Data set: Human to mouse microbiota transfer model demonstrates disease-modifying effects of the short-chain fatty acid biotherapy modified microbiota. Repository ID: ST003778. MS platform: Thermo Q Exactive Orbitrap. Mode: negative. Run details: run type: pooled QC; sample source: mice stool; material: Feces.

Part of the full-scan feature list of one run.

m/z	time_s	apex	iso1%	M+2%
305.1350	967	3.1e5	-	-
278.0335	967	2.8e5	-	-
232.0283	967	1.7e6	12	-
291.0720	967	1.2e6	-	-
349.1612	967	7.4e5	17	-
236.0232	967	5.5e5	-	-
281.1254	967	5.2e5	14	-
221.0123	967	4.6e5	-	-
244.1413	967	4.6e5	-	-
246.0730	967	4.3e5	-	-
239.0336	967	2.8e5	-	-
258.0615	968	9.4e5	-	-
293.0459	968	5.6e5	17	-
317.1468	968	5.1e5	-	-
268.0856	968	4.1e5	-	-
128.0174	969	2.9e5	-	-
286.0601	970	9.3e5	13	-
289.1396	970	6.6e5	17	-
321.0871	970	5.7e5	-	-
237.0072	970	5.4e5	-	-
259.0228	970	2.7e5	-	-
240.0511	971	1.4e6	12	-
240.0183	971	1.1e6	6	-
327.1567	971	5.7e5	26	-
219.0620	971	4.7e5	-	-
319.0655	971	3.1e5	-	-
259.1294	971	2.7e5	-	-
359.0615	972	1.2e6	16	-
223.0456	972	1.2e6	8	-
333.0592	974	5.7e5	-	-
212.0219	974	3.3e5	-	-
254.0336	974	3.1e5	-	-
284.0232	974	3.1e5	-	-
243.0621	974	3.0e5	-	-
218.0667	975	9.8e5	-	-
333.0822	975	8.5e5	-	-
132.0665	975	8.4e5	-	-
301.0783	975	2.7e5	-	-
259.0456	976	2.3e6	9	-
332.1459	976	1.2e6	15	-
297.0609	976	3.0e5	-	-
167.9970	978	1.6e6	-	-
421.1398	978	3.9e5	24	-
286.0025	979	1.7e6	-	-
323.0615	979	5.3e5	-	-
307.1143	979	4.6e5	-	-
145.0616	979	3.1e5	-	-
430.1005	979	2.8e5	-	-
343.0889	980	5.8e5	17	-
210.0076	980	2.8e5	-	-
247.0304	980	4.1e5	-	-
323.1455	982	7.0e5	13	-
230.0303	983	2.2e6	10	-
433.1811	983	6.5e5	27	-
293.0992	983	5.1e5	-	-
291.1192	983	3.2e5	-	-
241.0121	983	3.0e5	-	-
315.1307	984	1.4e6	13	-
168.0300	984	7.1e5	-	-
306.0825	984	3.2e5	-	-
352.0880	985	9.7e5	-	-
381.2138	985	8.6e5	20	-
437.1408	985	4.8e5	-	-
130.5246	985	3.7e5	-	-
178.0718	987	2.0e6	-	-
323.0806	987	6.0e5	-	-
221.9718	987	5.6e5	-	-
232.1299	987	4.7e5	-	-
286.0788	987	3.0e5	-	-
189.0038	988	6.7e5	-	-
122.0246	989	7.5e5	-	-
282.1068	989	3.4e5	-	-
322.0774	990	2.1e6	-	-
260.0340	990	1.5e6	10	-
355.0888	990	4.7e5	-	-
389.1319	991	3.8e5	-	-
327.0830	992	3.0e6	15	-
261.1453	992	9.3e5	15	-
131.0348	992	7.8e5	-	-
421.0977	992	4.4e5	-	-
290.0877	993	2.4e6	11	-
295.1295	993	9.6e5	13	-
251.1397	993	4.8e5	-	-
334.0774	993	3.1e5	-	-
303.1313	993	2.8e5	-	-
203.0670	993	1.1e6	8	-
187.0246	993	6.5e5	-	-
270.0732	993	5.5e5	-	-
202.1194	994	5.5e5	-	-
161.0089	994	4.4e5	-	-
249.0072	994	3.7e5	-	-
367.1980	995	1.1e6	-	-
274.1045	995	8.3e5	12	-
469.2029	995	3.0e5	-	-
274.1405	996	1.0e6	-	-
133.0246	997	4.1e5	-	-
89.0241	997	3.0e5	-	-
133.0322	998	4.8e5	-	-
503.1609	999	2.3e6	-	-
132.9970	999	4.6e5	-	-
133.0059	999	4.5e5	-	-
347.1099	999	3.3e5	-	-
133.0272	999	3.3e5	-	-
316.0792	1000	5.0e5	14	-
205.0172	1000	4.1e5	-	-
217.0048	1002	3.0e5	-	-
280.0126	1003	1.9e6	12	-
260.0411	1003	7.2e5	14	-
163.0246	1003	6.3e5	-	-
139.5027	1003	4.4e5	-	-
319.1139	1003	3.2e5	-	-
116.9594	1004	4.4e5	-	-
133.0002	1004	3.0e5	-	-
253.0023	1004	3.2e5	-	-
167.0018	1004	3.1e5	-	-
331.1259	1005	2.8e5	-	-
203.1035	1005	2.8e5	-	-
193.0351	1006	2.0e6	-	-
247.1296	1006	2.0e6	12	-
229.0461	1006	8.8e5	10	-
227.0195	1006	5.8e5	-	-
300.0391	1007	3.0e5	-	-
504.1644	1008	5.4e5	-	-
273.0614	1009	1.6e6	10	-
389.1599	1009	5.5e5	-	-
525.1427	1010	2.7e5	-	-
239.1013	1011	4.6e5	-	-
300.0712	1011	4.6e5	-	-
544.1877	1011	4.3e5	-	-
345.2140	1011	4.3e5	-	-
230.1255	1011	3.9e5	-	-
194.9966	1012	1.8e6	7	-
279.0173	1012	1.6e6	-	-
284.0770	1012	4.6e5	-	-
318.0945	1013	8.6e5	17	18
145.0140	1013	8.3e5	-	-
394.1835	1014	5.1e5	25	-
446.1886	1014	3.4e5	-	-
222.9915	1015	3.0e5	-	-
179.0558	1015	1.4e6	8	7
189.0514	1016	8.5e5	-	-
268.9971	1016	3.0e5	-	-
287.0523	1017	8.1e5	13	-
275.0884	1017	6.3e5	-	-
253.0384	1019	1.8e6	10	6
307.0714	1020	2.6e6	-	-
289.1515	1020	2.0e6	-	-
306.1127	1020	3.0e5	-	-
311.0435	1020	2.7e5	-	-
452.1947	1020	2.7e5	-	-
217.0350	1021	7.5e5	-	-
277.1401	1021	6.9e5	-	-
455.1886	1021	4.1e5	-	-
515.3269	1021	3.3e5	-	-
301.0557	1022	4.8e5	17	-
225.0990	1022	3.2e5	-	-
433.1927	1022	2.7e5	-	-
666.2169	1023	6.1e5	33	-
635.2042	1023	5.5e5	31	-
317.1964	1023	4.2e5	-	-
308.0752	1023	3.1e5	-	-
189.0039	1023	2.9e5	-	-
371.2179	1024	5.8e5	26	-
317.2070	1024	5.3e5	-	-
317.0963	1024	4.8e5	-	-
397.2089	1024	4.6e5	-	-
233.1138	1024	4.2e5	-	-
182.0127	1024	2.7e5	-	-
355.0918	1025	1.2e6	-	-
263.1144	1025	8.4e5	14	-
351.0384	1025	6.2e5	-	-
375.1165	1025	4.3e5	-	-
343.0885	1026	3.9e5	-	-
160.9492	1026	3.8e5	-	-
259.0233	1026	3.9e5	-	-
419.1771	1026	3.8e5	-	-
345.1525	1026	3.4e5	-	-
380.1413	1026	2.8e5	-	-
515.1242	1027	1.2e6	-	-
317.1078	1027	1.1e6	-	-
340.1325	1027	8.7e5	-	-
243.0618	1027	7.0e5	-	-
657.2807	1027	6.3e5	33	-
267.0173	1027	6.1e5	-	-
347.1208	1027	4.0e5	-	-
438.1244	1028	8.4e5	22	-
317.0849	1028	7.4e5	-	-
579.2259	1028	3.0e5	-	-
405.0703	1028	3.0e5	-	-
261.0724	1029	2.8e6	10	-
450.2089	1029	1.4e6	-	-
291.1557	1029	8.8e5	19	-
317.2172	1029	6.8e5	-	-
797.2555	1029	5.3e5	40	-
390.1447	1029	3.3e5	-	-
210.9915	1030	3.5e5	-	-
516.1273	1030	2.7e5	-	-
389.1671	1031	9.6e5	17	-
372.1047	1031	4.5e5	-	-
317.2069	1031	4.0e5	-	-
389.1310	1031	3.4e5	-	-
336.0934	1032	5.4e5	-	-
322.0774	1033	2.6e6	14	-
665.2136	1033	2.1e6	-	-
387.0598	1033	8.5e5	-	-
400.1465	1033	8.2e5	19	-
191.0194	1033	7.6e5	-	-
333.1414	1033	6.7e5	14	-
740.4932	1033	3.4e5	-	-
304.0786	1033	3.1e5	-	-
253.0023	1035	3.3e5	-	-
279.0538	1036	3.3e5	-	-
325.1071	1037	7.9e5	14	-
348.1055	1037	2.7e5	-	-
239.0558	1037	1.9e6	11	-
380.0768	1037	5.6e5	-	-
203.0559	1038	3.2e5	-	-
267.0294	1038	3.0e5	-	-
260.0773	1038	2.8e5	-	-
152.9861	1039	6.5e5	-	-
959.3072	1039	3.3e5	-	-
329.1327	1039	3.1e5	-	-
276.0721	1040	1.1e6	16	-
451.1909	1040	8.9e5	-	-
461.1880	1040	6.7e5	-	-
356.0649	1040	3.3e5	-	-
827.2662	1041	8.5e5	34	-
423.1982	1041	2.9e5	-	-
185.0089	1042	5.7e5	-	-
275.1359	1043	1.0e6	-	-
226.0354	1043	6.3e5	-	-
249.0071	1043	3.1e5	-	-
351.0976	1044	8.3e5	12	-
307.0600	1046	3.8e5	14	-
420.1551	1047	2.9e6	18	6
179.0558	1047	9.0e5	-	-
182.9966	1047	5.7e5	-	-
398.1923	1047	5.3e5	28	-
276.1198	1047	2.7e5	-	-
411.1072	1048	4.7e5	-	-
251.1398	1048	4.1e5	-	-
289.1399	1048	3.3e5	-	-
226.0024	1049	2.8e5	-	-
190.0505	1050	4.9e5	-	-
335.0613	1050	3.5e5	16	-
315.1308	1050	3.1e5	-	-
381.1079	1050	3.0e6	16	4
278.0449	1050	4.6e5	-	-
989.3188	1050	4.2e5	-	-
268.0575	1054	2.6e5	-	-
424.1951	1055	3.4e5	-	-
307.0124	1055	2.9e5	-	-
188.0198	1056	5.5e5	-	-
275.0884	1058	9.1e5	12	-
456.1354	1058	7.7e5	19	-
258.0615	1059	3.6e5	-	-
197.0123	1059	2.7e5	-	-
236.0231	1060	1.3e6	8	-
225.0854	1062	6.7e5	9	-
436.1933	1062	3.5e5	-	-
319.1619	1063	1.8e6	16	3
251.0227	1063	6.1e5	12	-
295.0488	1063	5.6e5	14	-
305.0333	1063	2.0e6	13	-
233.1139	1063	1.6e6	9	-
213.0072	1063	9.9e5	7	5
333.1411	1063	4.3e5	-	-
261.0726	1064	4.4e5	-	-
205.0350	1066	4.3e5	-	-
534.1566	1066	2.8e5	31	-
270.0614	1067	2.9e5	-	-
454.2049	1071	3.0e6	22	4
377.1673	1072	4.7e5	19	-
260.1248	1072	2.8e5	-	-
305.1465	1073	4.4e5	14	-
246.0616	1074	9.1e5	-	-
379.0924	1075	7.9e5	14	-
369.0671	1075	7.1e5	15	-
358.0890	1075	2.7e5	-	-
237.0402	1077	1.2e6	-	-
263.0406	1078	4.5e5	-	-
152.9861	1079	9.1e5	-	-
262.0565	1079	7.1e5	11	-
178.9653	1080	8.3e5	-	-
274.0565	1080	5.4e5	12	-
225.0402	1080	4.4e5	13	-
380.0761	1082	7.5e5	-	-
189.0878	1086	6.4e5	-	-
488.3081	1087	2.7e5	-	-
479.1986	1088	1.7e6	22	5
225.0072	1089	1.7e6	7	5
199.9690	1089	1.3e6	4	9
243.0177	1090	1.3e6	8	5
96.9599	1093	1.0e6	-	-
339.0868	1093	2.8e5	-	-
381.1078	1093	1.2e6	15	-
359.1241	1094	4.3e5	-	-
514.3238	1095	1.1e6	-	-
487.3049	1095	1.0e6	-	-
489.3022	1095	3.6e5	-	-
713.4727	1096	2.9e5	-	-
96.9599	1097	1.5e6	-	-
168.9810	1101	1.4e6	2	5
244.1663	1103	7.7e5	-	-
241.0021	1103	6.6e5	-	-
217.9761	1103	2.9e5	-	-
357.1396	1104	6.9e5	16	-
253.0020	1105	4.2e5	11	-
244.0459	1107	7.0e5	13	-
111.0085	1107	3.6e5	-	-
189.0402	1107	3.6e5	9	28
230.9993	1108	3.0e5	18	13
297.0642	1110	3.8e5	-	-
205.0350	1112	4.5e5	-	-
286.0233	1117	3.3e5	-	-
173.0088	1120	1.3e6	8	-
268.0459	1120	5.0e5	-	-
129.0191	1120	4.1e5	7	-
232.0455	1120	3.2e5	-	-
358.0893	1121	3.6e5	14	-
279.0176	1122	1.5e6	10	3
182.9966	1122	1.0e6	5	6
220.9758	1122	7.4e5	8	-
281.0313	1122	7.1e5	-	-
88.9878	1122	7.0e5	-	-
222.9915	1122	3.1e5	-	-
260.0407	1123	5.9e5	-	-
301.0230	1123	5.3e5	12	-
198.9915	1123	4.1e5	-	-
208.9758	1123	3.9e5	-	-
158.9342	1124	4.1e5	-	-
235.0456	1124	3.6e5	-	-
194.9271	1125	2.3e6	-	-
88.9879	1125	7.7e5	-	-
390.1149	1125	3.5e5	15	-
152.9174	1126	9.5e5	-	-
216.9089	1126	9.1e5	-	-
285.0280	1126	7.1e5	-	-
157.0140	1126	4.6e5	-	-
549.2958	1126	3.2e5	-	-
224.0561	1126	3.0e5	-	-
98.9557	1127	7.6e5	-	-
234.9915	1127	3.8e5	-	-
313.0684	1127	2.7e5	-	-
118.9418	1128	2.4e6	-	-
136.9398	1128	4.8e5	14	17
174.9370	1128	2.7e5	-	-
376.0993	1129	2.9e5	-	-
355.0335	1131	4.0e5	-	-
264.0180	1133	4.7e5	-	-
238.9864	1145	3.2e5	-	-
349.1611	1146	9.9e5	16	4
317.0509	1146	7.8e5	15	-
96.9695	1146	6.4e5	-	-
344.0731	1148	4.3e5	15	-
208.9758	1149	2.7e5	-	-
381.1078	1152	7.0e5	18	6
210.9915	1155	1.4e6	6	-
254.9813	1157	1.2e6	-	-
96.9695	1159	5.7e5	-	-
295.0489	1160	3.2e5	11	-
96.9599	1163	2.1e6	-	-
261.0071	1163	1.2e6	13	4
298.0235	1165	3.6e5	9	-
254.0126	1166	1.1e6	-	-
96.9695	1166	5.9e5	-	-
317.1463	1170	5.0e5	16	-
168.9810	1177	1.0e6	4	5
197.0089	1179	2.8e5	10	-
302.0514	1181	1.7e6	14	-
514.3238	1184	1.1e6	29	-
487.3049	1184	1.0e6	-	-
96.9696	1184	6.1e5	-	-
298.0235	1190	3.8e5	10	-
320.9777	1192	3.0e5	12	-
227.0194	1193	3.7e5	11	-
234.9916	1199	3.7e5	-	-
313.1555	1200	3.7e5	22	-
740.4931	1200	3.3e5	-	-
96.9599	1205	1.4e6	-	-
288.0358	1206	1.3e6	10	3
261.0071	1219	1.4e6	10	4
231.9918	1219	4.6e5	10	-
385.0923	1220	9.9e5	24	5
424.2294	1229	9.0e5	19	3
362.2291	1229	3.1e5	-	-
334.0347	1230	4.1e5	13	-
397.1027	1231	8.2e5	-	-
338.1718	1235	2.8e5	19	-
96.9599	1242	1.2e6	-	-
197.0089	1244	9.7e5	10	-
399.2358	1245	6.7e5	20	-
409.2198	1248	3.3e5	22	-
245.0122	1249	8.3e5	10	-
201.1354	1249	3.2e5	11	-
355.2094	1250	6.5e5	18	-
344.1821	1253	6.1e5	20	-
429.2464	1257	4.3e5	21	-
351.2032	1258	5.5e5	20	-
203.1398	1258	3.8e5	11	-
